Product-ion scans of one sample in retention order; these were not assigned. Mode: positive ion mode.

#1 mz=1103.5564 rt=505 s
strong (>30%): 758.5592 529.0674 760.5736 759.5528 184.0758
medium (5-30%): 761.5843 530.0629 811.5780 810.6129 527.0352 841.3370 604.5502 576.4955 812.5958

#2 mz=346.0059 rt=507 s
strong (>30%): 302.0183 112.0965 344.2722 97.0719
medium (5-30%): 111.0874 258.0295 346.0042 95.0564 101.9612 130.9957 303.0268 116.9945 112.9955 132.9456

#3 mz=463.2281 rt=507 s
strong (>30%): 287.2005
medium (5-30%): 346.0001 95.0073 302.0147 368.1353 115.0610 123.1106 311.1869 445.2118 320.0782 182.8776 308.1552 414.3023 149.0665

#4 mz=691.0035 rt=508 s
strong (>30%): 347.0069 603.0212 647.0499 648.0309 343.2861 124.9975 184.0687 689.4813 430.8672 345.9903 302.0089 277.0331 347.1719 613.3839

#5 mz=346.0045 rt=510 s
strong (>30%): 302.0160 344.2734 112.0961
medium (5-30%): 303.0236 111.0859 97.0688 258.0261 285.2108 113.0998 116.9878 98.0896 113.9553 301.0124 146.9557

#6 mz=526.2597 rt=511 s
strong (>30%): 463.2290 464.2278 287.1949
medium (5-30%): 524.3589 465.2436 387.3048 288.1945
weak (<5%): 367.1122 269.1548 289.2188 111.0938 420.9385 95.0173 389.2787

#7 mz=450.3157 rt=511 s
strong (>30%): 414.2963 415.2967
medium (5-30%): 339.2747 432.3087
weak (<5%): 119.0782 121.0928 321.2541 340.2609 149.1356 416.3019 105.0662 91.0487 159.1143 107.0789

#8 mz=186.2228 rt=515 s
strong (>30%): 130.1572 186.2235
medium (5-30%): 131.1738 128.1397
weak (<5%): 128.0759

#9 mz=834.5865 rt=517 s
strong (>30%): 577.5230 95.0763 807.5564 525.4323 817.5817 151.1432 722.1433 402.3518 315.1010 120.0822 343.2249 354.1182 178.8082 341.3045

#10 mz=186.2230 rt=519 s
strong (>30%): 130.1527
medium (5-30%): 100.0666 183.9111

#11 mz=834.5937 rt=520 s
strong (>30%): 576.5106 575.5245 577.5162 184.0922 103.0594 367.9960
medium (5-30%): 755.5680 774.1645 110.1027 461.3074 104.0973 678.1912 350.9304 473.3076

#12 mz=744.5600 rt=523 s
strong (>30%): 603.5311 605.5488 604.5328
medium (5-30%): 744.5605 742.5204 184.0764 293.0948 647.0190 109.0984
weak (<5%): 483.3008 302.0154 602.5233 413.2516 306.2763

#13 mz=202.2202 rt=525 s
strong (>30%): 142.1540 100.1049
medium (5-30%): 184.1981 103.1331 101.1013

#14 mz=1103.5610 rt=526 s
strong (>30%): 758.5690 529.0756 1103.5665 760.5794 759.5635
medium (5-30%): 184.0775 761.5978 780.5427 496.3357 810.5833 782.5507 315.0671 599.4877 783.5292

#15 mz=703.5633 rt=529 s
strong (>30%): 703.5701
medium (5-30%): 124.9985 184.0748 701.5034 339.2823 345.9993 647.0143 293.0973 104.0968 683.4396 686.5589 560.4196 288.2418 384.9666

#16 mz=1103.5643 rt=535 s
strong (>30%): 758.5613 1103.5649 529.0750 759.5657
medium (5-30%): 760.5994 780.5524 184.0710 761.5893 782.5558 527.0648 810.5919 577.5175 530.0858 531.0843

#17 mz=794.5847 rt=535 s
strong (>30%): 794.5935 654.5324
medium (5-30%): 184.0675 760.5759 146.9767 301.6808 437.1796 125.0163 95.0521 120.0764 117.0632 782.5926 105.1079 494.4258

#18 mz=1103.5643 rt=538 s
strong (>30%): 760.5836 758.5572 529.0807 759.5656
medium (5-30%): 810.5927 780.5593 811.6058 597.4823 809.6006 527.0676 781.5403 812.6099 184.0707 711.0906

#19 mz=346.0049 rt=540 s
strong (>30%): 112.0980 302.0221 97.0672
medium (5-30%): 111.0944 346.0074 303.0203 141.0362 300.8392 99.0870 327.2572 101.0574 111.9640 109.9676 114.9964

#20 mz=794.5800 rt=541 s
strong (>30%): 653.5438 654.5372 104.0982 655.5601 782.5591 125.0023
medium (5-30%): 98.9797 91.0482 121.0911 508.2519 738.4822 132.0577 694.4552 735.0020

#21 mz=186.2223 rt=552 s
strong (>30%): 130.1571
medium (5-30%): 128.1463 117.9984 131.1575

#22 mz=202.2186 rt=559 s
strong (>30%): 142.1562 100.1102
medium (5-30%): 202.2153 156.1721 128.1318 144.1530 144.0918 130.1486 143.1408 128.0504 153.9918

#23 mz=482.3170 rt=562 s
strong (>30%): 482.3194
medium (5-30%): 104.1038 124.9974 464.3175 465.3030
weak (<5%): 299.2520 105.1042 339.2758 86.0886 324.1253 284.1839 92.0519 97.0488 387.0098

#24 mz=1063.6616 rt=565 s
strong (>30%): 1063.6605 520.3414 104.1042 544.3397
medium (5-30%): 545.3350 521.3473 502.3239 184.0688 483.2419 105.1100 526.3275
weak (<5%): 523.3398 337.2690 546.3395

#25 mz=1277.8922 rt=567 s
strong (>30%): 520.3398 758.5641 521.3420 1277.8951
medium (5-30%): 760.5776 759.5660 104.1049 184.0704 761.5793 502.3277 522.3423
weak (<5%): 503.3282 534.3522

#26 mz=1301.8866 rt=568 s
strong (>30%): 520.3405 782.5637 1301.8988 521.3440
medium (5-30%): 783.5682 104.1039 544.3340 784.5818 758.5632 184.0746 760.5711 542.3066 786.6172 759.5673

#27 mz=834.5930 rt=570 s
strong (>30%): 834.5864 575.5068 576.5112 578.5110
medium (5-30%): 542.3055 577.5024 124.9917 184.0832 463.0852 107.0849 545.3268 817.6192 126.9928 104.0973

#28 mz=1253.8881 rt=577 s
strong (>30%): 496.3370 758.5628 1253.8962
medium (5-30%): 760.5834 759.5652 497.3367 184.0774 104.1049 761.5803 478.3278
weak (<5%): 762.5853 498.3435 520.3312 510.3570

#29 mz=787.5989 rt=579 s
strong (>30%): 787.5989
medium (5-30%): 496.3317 124.9975
weak (<5%): 184.0731 785.6037 111.0487 504.3761 98.9818 105.1102 630.3893 648.4858 772.7463 498.3289 754.3995

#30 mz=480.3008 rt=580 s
strong (>30%): 339.2861
medium (5-30%): 340.2869 478.3557 124.9916 419.2484
weak (<5%): 104.1033 107.0823 309.3109 338.2974 95.0405 405.2277 354.7919 425.2307 478.2419

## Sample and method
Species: Homo sapiens
MS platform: micrOTOF-Q II
Project: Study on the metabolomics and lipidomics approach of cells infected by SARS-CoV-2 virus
